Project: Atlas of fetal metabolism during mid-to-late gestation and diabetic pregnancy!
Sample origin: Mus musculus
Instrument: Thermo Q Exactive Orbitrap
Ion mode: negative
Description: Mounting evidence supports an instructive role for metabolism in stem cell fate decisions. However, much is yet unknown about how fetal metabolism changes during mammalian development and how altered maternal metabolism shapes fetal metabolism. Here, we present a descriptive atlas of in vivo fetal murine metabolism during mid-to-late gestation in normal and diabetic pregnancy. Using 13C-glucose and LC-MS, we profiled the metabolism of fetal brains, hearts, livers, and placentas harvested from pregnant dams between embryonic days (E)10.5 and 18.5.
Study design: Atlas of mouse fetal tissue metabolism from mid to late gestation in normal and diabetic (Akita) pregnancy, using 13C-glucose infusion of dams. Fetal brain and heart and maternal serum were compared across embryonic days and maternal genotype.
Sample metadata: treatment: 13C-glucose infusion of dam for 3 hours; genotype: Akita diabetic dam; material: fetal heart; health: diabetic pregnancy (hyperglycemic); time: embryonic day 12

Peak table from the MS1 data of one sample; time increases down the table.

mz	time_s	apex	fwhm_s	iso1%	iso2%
195.0329	434	7.1e4	15	-	-
407.1331	434	6.8e4	15	-	-
327.0857	434	6.3e4	22	-	-
215.0179	434	6.0e4	12	-	-
318.0756	434	5.5e4	31	-	-
152.9944	434	5.2e4	19	-	-
78.9572	434	4.8e4	22	-	-
214.0710	434	4.1e4	47	-	-
433.1451	434	3.1e4	19	-	-
506.1232	438	2.7e5	13	-	-
335.0941	438	2.5e5	47	-	-
359.1186	438	2.3e5	19	35	-
334.0804	438	2.1e5	19	-	-
123.0471	438	2.1e5	31	-	-
310.1244	438	2.1e5	22	31	23
242.0508	438	2.0e5	25	25	-
631.1386	438	1.8e5	12	-	-
365.1385	438	1.8e5	19	-	-
330.0756	438	1.7e5	34	-	-
182.0195	438	1.4e5	25	-	-
297.9717	438	1.3e5	41	-	-
195.0574	438	1.3e5	25	-	-
436.1115	438	1.2e5	31	-	-
149.0536	438	1.2e5	28	-	-
187.0599	438	1.1e5	25	-	-
211.0814	438	1.1e5	22	-	-
138.0294	438	9.6e4	25	-	-
316.1445	438	8.0e4	13	-	-
361.1251	438	7.0e4	19	-	-
362.1285	438	6.8e4	16	-	-
95.0124	438	6.5e4	34	-	-
382.0471	438	6.2e4	22	-	-
547.1672	438	6.0e4	19	-	-
399.1304	438	5.9e4	12	-	-
122.0436	438	5.6e4	28	-	-
553.1868	438	5.6e4	13	-	-
88.0298	438	5.5e4	16	-	-
233.0294	438	4.8e4	19	-	-
139.0057	438	4.7e4	81	-	-
116.9270	438	4.5e4	47	-	-
506.0844	438	4.5e4	16	-	-
337.0901	438	4.2e4	28	-	-
220.0024	438	4.2e4	13	-	-
224.0553	438	4.0e4	28	-	-
100.0291	438	3.6e4	16	-	-
105.0364	441	2.6e5	34	-	-
432.1279	441	2.5e5	32	-	-
159.0648	441	2.4e5	28	-	-
336.0962	441	2.4e5	19	-	-
131.0335	441	2.0e5	37	18	-
167.0644	441	1.9e5	34	-	-
372.1285	441	1.7e5	28	-	-
231.0978	441	1.6e5	28	-	-
379.1447	441	1.6e5	28	-	-
279.0762	441	1.3e5	34	-	-
376.1342	441	1.1e5	25	-	-
120.0368	441	1.1e5	37	-	-
205.0340	441	1.1e5	25	-	-
248.0709	441	8.0e4	22	-	-
286.9771	441	8.0e4	41	-	-
184.0715	441	6.8e4	31	-	-
136.0503	441	6.7e4	31	-	-
164.0542	441	6.6e4	25	-	-
198.0065	441	6.3e4	35	-	-
237.0607	441	6.0e4	25	-	-
282.0645	441	5.6e4	31	-	-
417.1872	441	5.3e4	25	-	-
268.1031	441	5.0e4	12	-	-
205.0705	441	4.4e4	34	-	-
523.0278	441	3.2e4	28	-	-
94.9904	441	2.7e4	44	-	-
630.1191	444	2.5e5	19	-	-
173.0078	444	1.9e5	87	-	-
182.0649	444	1.9e5	34	22	-
755.1333	444	1.5e5	16	-	-
880.1482	444	1.1e5	16	-	-
175.0598	444	1.0e5	68	-	-
116.0334	444	6.6e4	22	-	-
88.0479	444	6.4e4	19	-	-
585.1228	444	5.2e4	31	-	-
83.0124	444	4.8e4	41	-	-
371.0820	444	4.7e4	62	-	-
228.0808	444	3.9e4	19	-	-
329.1231	444	3.9e4	72	-	-
185.0442	444	3.1e4	25	-	-
309.0866	447	2.8e5	25	-	-
123.9975	447	2.5e5	22	-	-
74.0224	447	2.4e5	34	-	-
438.1483	447	1.2e5	28	-	-
248.9813	447	8.7e4	22	-	-
144.0370	447	7.8e4	37	-	-
106.9793	447	7.7e4	25	-	-
937.5996	447	7.7e4	13	-	-
112.0501	447	7.5e4	38	-	-
190.0133	447	7.3e4	31	-	-
222.0609	447	7.1e4	28	-	-
125.9873	447	6.8e4	22	-	-
328.1342	447	6.5e4	22	-	-
207.9886	447	6.5e4	31	-	-
81.9514	447	6.5e4	16	-	-
